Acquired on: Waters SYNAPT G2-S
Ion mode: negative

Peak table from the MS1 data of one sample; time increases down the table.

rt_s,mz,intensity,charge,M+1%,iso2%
807,945.485,4.1e2,-,-,-
807,968.482,3.9e2,-,-,-
807,970.503,3.9e2,-,-,-
808,770.566,3.5e3,1,45,-
808,856.507,2.7e3,1,66,-
808,778.554,2.6e3,1,31,-
808,795.570,2.4e3,1,33,-
808,834.523,2.4e3,1,38,-
808,858.521,1.9e3,1,42,34
808,818.565,1.7e3,-,-,-
808,918.544,1.5e3,1,53,34
808,718.531,1.0e3,1,46,-
808,714.506,9.4e2,1,69,-
808,588.329,8.5e2,-,-,-
808,810.522,8.5e2,1,58,-
808,279.233,8.1e2,-,-,-
808,600.320,7.9e2,-,-,-
808,992.484,7.1e2,-,-,-
808,281.248,7.0e2,-,-,-
808,931.510,6.6e2,-,-,-
808,815.540,6.5e2,-,-,-
808,1010.459,6.3e2,-,-,-
808,970.495,5.6e2,1,54,-
808,965.512,5.4e2,1,71,-
808,840.574,5.0e2,-,-,-
808,300.809,4.2e2,-,-,-
808,822.463,3.9e2,-,-,-
808,808.507,3.6e2,-,-,-
809,832.509,1.4e3,-,-,-
809,938.533,1.2e3,1,44,36
809,864.568,1.1e3,1,70,-
809,898.559,9.0e2,-,-,-
809,820.572,8.2e2,-,-,-
809,258.084,7.6e2,-,-,-
809,925.495,5.9e2,-,-,-
809,784.506,5.8e2,-,-,-
809,817.576,5.7e2,-,-,-
809,806.491,5.1e2,1,56,-
809,886.522,4.2e2,-,-,-
809,986.531,3.9e2,-,-,-
809,946.577,3.5e2,-,-,-
811,860.534,9.9e2,1,39,-
811,230.090,9.6e2,-,-,-
811,568.264,8.7e2,-,-,-
811,234.064,6.5e2,-,-,-
811,922.582,6.4e2,-,-,-
811,846.475,5.4e2,-,-,-
811,280.622,3.9e2,-,-,-
811,371.155,3.8e2,-,-,-
811,904.525,3.7e2,-,-,-
811,171.947,3.5e2,-,-,-
811,793.562,3.4e2,-,-,-
812,194.906,1.5e3,-,-,-
812,191.075,1.3e3,2,21,-
812,241.072,1.1e3,2,37,-
812,383.156,9.7e2,-,-,-
812,192.082,9.6e2,-,-,-
812,185.075,6.5e2,-,-,-
812,199.091,4.3e2,-,-,-
812,884.534,3.4e2,-,-,-
812,79.958,3.4e2,-,-,-
813,832.497,1.0e3,1,34,-
813,178.067,7.9e2,-,-,-
813,379.122,7.2e2,-,-,-
813,994.490,4.6e2,-,-,-
813,264.857,3.7e2,-,-,-
813,993.483,3.5e2,-,-,-
814,966.464,9.6e2,1,52,-
814,1035.457,5.6e2,-,-,-
814,1102.435,5.3e2,-,-,-
814,398.868,4.2e2,-,-,-
814,539.157,3.9e2,-,-,-
814,385.170,3.7e2,-,-,-
815,357.140,7.1e2,-,-,-
815,405.138,5.5e2,-,-,-
816,206.898,1.7e3,-,-,-
816,404.842,4.1e2,-,-,-
816,296.617,3.9e2,-,-,-
816,154.948,3.6e2,-,-,-
817,342.872,1.7e3,-,-,-
817,1034.448,6.8e2,-,-,-
818,274.885,2.5e3,1,15,-
818,238.931,1.0e3,-,-,-
818,478.846,9.7e2,-,-,-
818,546.833,9.3e2,-,-,-
818,614.819,8.9e2,-,-,-
818,578.867,6.9e2,-,-,-
818,102.957,6.9e2,-,-,-
818,292.987,4.4e2,-,-,-
818,1022.742,3.6e2,-,-,-
818,444.890,3.4e2,-,-,-
819,818.780,7.2e2,-,-,-
819,728.845,5.7e2,-,-,-
819,614.824,5.2e2,-,-,-
819,240.929,4.7e2,-,-,-
819,360.973,4.1e2,-,-,-
819,258.916,3.8e2,-,-,-
819,738.498,3.8e2,-,-,-
820,410.859,1.1e3,-,-,-
820,157.012,5.4e2,-,-,-
820,207.899,3.6e2,-,-,-
820,358.935,3.5e2,-,-,-
821,306.919,1.0e3,-,-,-
821,442.892,8.5e2,-,-,-
821,750.793,7.9e2,-,-,-
821,374.906,6.4e2,-,-,-
821,190.929,6.3e2,-,-,-
821,796.831,6.0e2,-,-,-
821,326.902,5.3e2,-,-,-
821,880.783,5.0e2,-,-,-
821,850.811,4.6e2,-,-,-
821,896.759,4.2e2,-,-,-
821,812.806,4.2e2,-,-,-
821,722.829,3.6e2,-,-,-
821,512.877,3.4e2,-,-,-
823,996.814,2.9e3,-,-,-
823,808.830,2.8e3,-,-,-
823,876.815,2.5e3,-,-,-
823,1012.792,2.0e3,-,-,-
823,1064.804,1.9e3,-,-,-
823,902.825,1.8e3,-,-,-
823,1080.779,1.8e3,-,-,-
823,582.878,1.6e3,-,-,-
823,894.835,1.6e3,-,-,-
823,1004.802,1.5e3,-,-,-
823,1148.761,1.4e3,-,-,-
823,1132.789,1.3e3,-,-,-
823,826.847,1.2e3,-,-,-
823,932.805,1.2e3,1,71,-
823,1038.795,1.2e3,-,-,-
823,868.829,1.1e3,-,-,-
823,936.817,1.1e3,-,-,-
823,834.836,1.1e3,-,-,-
823,938.803,1.0e3,-,-,-
823,786.838,9.7e2,-,-,-
823,954.759,9.0e2,1,27,-
823,426.922,8.9e2,-,-,-
823,718.853,8.8e2,-,-,-
823,660.858,8.3e2,-,-,-
823,510.880,8.2e2,-,-,-
823,904.812,7.4e2,-,-,-
823,910.813,7.3e2,-,-,-
823,886.771,7.2e2,-,-,-
823,970.732,7.1e2,-,-,-
823,682.807,7.0e2,-,-,-
823,864.820,6.5e2,1,49,-
823,800.841,6.3e2,-,-,-
823,766.848,6.1e2,-,-,-
823,524.886,5.8e2,-,-,-
823,646.852,5.8e2,-,-,-
823,1022.759,5.8e2,-,-,-
823,456.899,5.5e2,-,-,-
823,714.842,5.5e2,-,-,-
823,941.791,5.3e2,-,-,-
823,930.818,5.2e2,-,-,-
823,986.781,5.2e2,-,-,-
823,494.910,4.9e2,-,-,-
823,878.807,4.9e2,-,-,-
823,1090.734,4.6e2,-,-,-
823,854.826,4.6e2,-,-,-
823,805.821,4.5e2,-,-,-
823,918.799,4.4e2,-,-,-
823,1000.796,4.4e2,1,98,-
823,896.818,4.3e2,-,-,-
823,948.759,4.2e2,-,-,-
823,969.786,4.2e2,-,-,-
823,562.898,4.2e2,-,-,-
823,834.755,4.1e2,-,-,-
823,744.820,4.1e2,-,-,-
823,782.828,4.0e2,-,-,-
823,975.787,4.0e2,-,-,-
823,842.822,3.9e2,-,-,-
823,915.792,3.7e2,-,-,-
823,990.801,3.7e2,-,-,-
823,1006.768,3.5e2,-,-,-
824,468.896,3.3e3,-,-,-
824,740.843,3.0e3,-,-,-
824,672.856,2.9e3,1,15,10
824,944.804,2.2e3,1,20,47
824,514.891,1.9e3,1,10,-
824,400.908,1.6e3,-,-,-
824,332.920,1.3e3,-,-,-
824,650.864,9.6e2,-,-,-
824,870.811,8.2e2,-,-,-
824,290.947,7.4e2,-,-,-
824,892.786,7.4e2,-,-,-
824,802.812,7.0e2,-,-,-
824,592.872,6.8e2,-,-,-
824,688.829,6.7e2,-,-,-
824,818.789,6.2e2,1,34,-
824,960.777,5.4e2,-,-,-
824,1096.753,5.0e2,-,-,-
824,734.830,5.0e2,-,-,-
824,948.779,4.2e2,-,-,-
824,308.916,4.0e2,-,-,-
824,810.828,3.9e2,-,-,-
824,902.744,3.8e2,-,-,-
824,698.871,3.5e2,-,-,-
825,620.841,9.4e2,-,-,-
825,598.852,7.7e2,-,-,-
825,824.807,7.6e2,-,-,-
825,756.820,6.8e2,-,-,-
825,530.864,6.5e2,-,-,-
825,880.799,5.6e2,-,-,-
825,394.890,5.2e2,-,-,-
825,666.840,4.5e2,-,-,-
825,676.832,4.0e2,-,-,-
825,552.858,3.8e2,-,-,-
826,378.917,3.4e3,-,-,-
826,310.930,2.7e3,-,-,-
826,446.904,1.8e3,-,-,-
826,458.867,3.8e2,-,-,-
826,226.966,3.6e2,-,-,-
827,534.840,4.8e2,-,-,-
827,366.929,3.9e2,-,-,-
828,298.942,4.5e2,-,-,-
828,654.843,3.8e2,-,-,-
828,398.867,3.7e2,-,-,-
830,518.868,7.7e2,-,-,-
830,410.856,4.9e2,-,-,-
830,398.884,4.3e2,-,-,-
831,450.882,9.8e2,-,-,-
831,586.856,5.3e2,-,-,-
832,292.926,5.2e2,-,-,-
832,154.947,3.9e2,-,-,-
833,178.933,4.4e2,-,-,-
835,268.868,8.6e2,-,-,-
835,382.895,6.2e2,-,-,-
835,580.839,5.4e2,-,-,-
836,360.913,5.8e2,-,-,-
836,536.840,4.6e2,-,-,-
837,396.890,1.1e3,-,-,-
837,332.880,1.0e3,-,-,-
837,530.823,6.1e2,-,-,-
837,262.911,6.0e2,-,-,-
837,208.961,5.5e2,-,-,-
837,330.898,5.3e2,-,-,-
837,400.867,5.3e2,-,-,-
837,484.818,3.9e2,-,-,-
838,328.903,1.9e3,-,-,-
838,462.836,7.3e2,-,-,-
838,286.876,4.2e2,-,-,-
838,360.874,3.8e2,-,-,-
838,598.811,3.7e2,-,-,-
838,594.833,3.6e2,-,-,-
839,326.863,2.2e3,-,-,-
839,458.859,1.5e3,-,-,-
839,260.916,8.9e2,-,-,-
839,196.906,7.7e2,-,-,-
839,460.857,7.4e2,-,-,-
839,526.848,6.2e2,-,-,-
839,226.966,5.8e2,-,-,-
839,174.864,4.8e2,-,-,-
839,590.815,4.6e2,-,-,-
839,578.795,4.5e2,-,-,-
839,257.919,4.1e2,-,-,-
840,192.929,3.1e3,-,-,-
840,346.831,2.5e3,-,-,-
840,232.891,2.4e3,-,-,-
840,319.888,2.4e3,-,-,-
840,250.863,2.2e3,-,-,-
840,189.932,2.2e3,-,-,-
840,312.862,2.2e3,-,-,-
840,288.936,2.2e3,1,19,-
840,538.802,2.1e3,-,-,-
840,276.881,2.1e3,-,-,-
840,158.979,2.0e3,1,12,30
840,390.873,1.8e3,-,-,-
840,540.798,1.7e3,-,-,-
840,472.812,1.6e3,-,-,-
840,270.870,1.6e3,1,16,-
840,470.816,1.6e3,-,-,-
840,208.870,1.5e3,-,-,-
840,296.869,1.5e3,-,-,-
840,452.843,1.5e3,-,-,-
840,278.896,1.5e3,-,-,-
840,314.858,1.4e3,-,-,-
840,194.924,1.3e3,-,-,-
840,102.933,1.3e3,-,-,-
840,520.830,1.2e3,-,-,-
840,146.924,1.1e3,-,-,-
840,254.857,1.0e3,-,-,-
840,348.828,9.4e2,-,-,-
840,254.840,9.2e2,-,-,-
840,606.791,9.2e2,-,-,-
840,275.899,9.2e2,-,-,-
840,328.858,8.9e2,-,-,-
840,234.887,8.7e2,-,-,-
840,341.837,8.0e2,-,-,-
840,392.868,7.8e2,-,-,-
840,476.833,7.4e2,-,-,-
840,148.919,6.9e2,-,-,-
840,608.784,6.8e2,-,-,-
840,339.860,6.0e2,-,-,-
840,522.827,5.9e2,-,-,-
840,310.885,5.7e2,-,-,-
840,152.916,5.6e2,-,-,-
840,412.822,5.2e2,-,-,-
840,478.828,5.1e2,-,-,-
840,544.817,5.0e2,-,-,-
840,343.833,4.9e2,-,-,-
840,434.805,4.8e2,-,-,-
840,104.929,4.5e2,-,-,-
840,564.756,4.4e2,-,-,-
840,600.770,4.1e2,-,-,-
840,396.845,3.8e2,-,-,-
840,280.857,3.6e2,-,-,-
840,422.814,3.5e2,-,-,-
841,190.928,2.7e3,-,-,-
841,342.835,1.4e3,-,-,-
841,588.817,1.1e3,-,-,-
841,102.949,8.3e2,-,-,-
841,114.989,6.5e2,-,-,-
841,280.893,6.1e2,-,-,-
841,308.905,4.9e2,-,-,-
841,510.809,4.7e2,-,-,-
841,390.838,3.9e2,-,-,-
841,456.819,3.6e2,-,-,-
842,320.886,3.4e3,-,-,-
842,146.939,1.3e3,-,-,-
842,276.896,1.2e3,-,-,-
842,450.842,7.5e2,-,-,-
842,394.849,7.4e2,-,-,-
842,388.873,6.9e2,-,-,-
842,294.886,6.6e2,-,-,-
842,656.803,5.8e2,-,-,-
842,422.845,4.3e2,-,-,-
842,310.859,4.2e2,-,-,-
842,134.960,3.8e2,-,-,-
842,608.763,3.8e2,-,-,-
842,118.966,3.5e2,-,-,-
842,546.788,3.4e2,-,-,-
843,146.961,2.8e3,-,-,-
843,440.887,2.3e3,-,-,-
843,324.863,1.9e3,-,-,-
843,434.871,1.6e3,-,-,-
843,372.900,1.5e3,-,-,-
843,392.849,1.4e3,-,-,-
843,308.892,1.2e3,-,-,-
843,570.843,8.9e2,-,-,-
843,502.857,8.6e2,-,-,-
843,164.928,6.9e2,-,-,-
843,544.788,6.8e2,-,-,-
843,102.972,6.5e2,-,-,-
843,456.860,5.6e2,-,-,-
843,195.909,5.0e2,-,-,-
843,612.773,4.6e2,-,-,-
843,642.809,3.6e2,-,-,-
843,246.886,3.4e2,-,-,-
844,310.930,2.4e3,-,-,-
844,508.874,1.3e3,-,-,-
844,444.865,1.2e3,-,-,-
844,376.877,1.1e3,-,-,-
844,512.852,1.1e3,-,-,-
844,308.889,8.2e2,-,-,-
844,278.914,6.5e2,-,-,-
844,576.862,6.5e2,-,-,-
844,86.976,6.3e2,-,-,-
844,200.880,6.1e2,-,-,-
844,354.895,5.1e2,-,-,-
844,178.949,4.8e2,-,-,-
844,438.847,4.2e2,-,-,-
844,292.890,3.6e2,-,-,-
845,378.917,2.3e3,-,-,-
845,292.925,9.3e2,-,-,-
845,580.838,7.6e2,-,-,-
845,284.931,3.5e2,-,-,-
847,224.939,9.5e2,-,-,-
847,514.892,8.2e2,-,-,-
848,446.904,1.2e3,-,-,-
848,382.894,5.6e2,-,-,-
848,582.878,5.4e2,-,-,-
849,450.882,8.5e2,-,-,-
849,360.912,6.3e2,-,-,-
849,314.907,4.1e2,-,-,-
850,289.885,6.8e2,-,-,-
850,586.855,4.4e2,-,-,-
850,566.810,3.7e2,-,-,-
851,384.935,1.2e3,-,-,-
851,239.903,6.8e2,-,-,-
851,518.870,5.7e2,-,-,-
851,134.865,5.1e2,-,-,-
852,520.909,6.1e2,-,-,-
852,178.933,4.1e2,-,-,-
852,136.863,3.7e2,-,-,-
853,588.895,4.2e2,-,-,-
854,321.857,4.0e2,-,-,-
855,452.922,8.5e2,-,-,-
855,132.868,5.0e2,-,-,-
855,444.873,4.7e2,-,-,-
855,392.883,3.6e2,-,-,-
855,602.828,3.4e2,-,-,-
859,524.848,3.8e2,-,-,-
860,408.857,3.5e2,-,-,-
861,498.790,6.6e2,-,-,-
861,566.815,3.5e2,-,-,-
862,276.896,3.5e2,-,-,-
863,560.762,5.9e2,-,-,-
863,400.867,4.5e2,-,-,-
863,331.881,3.4e2,-,-,-
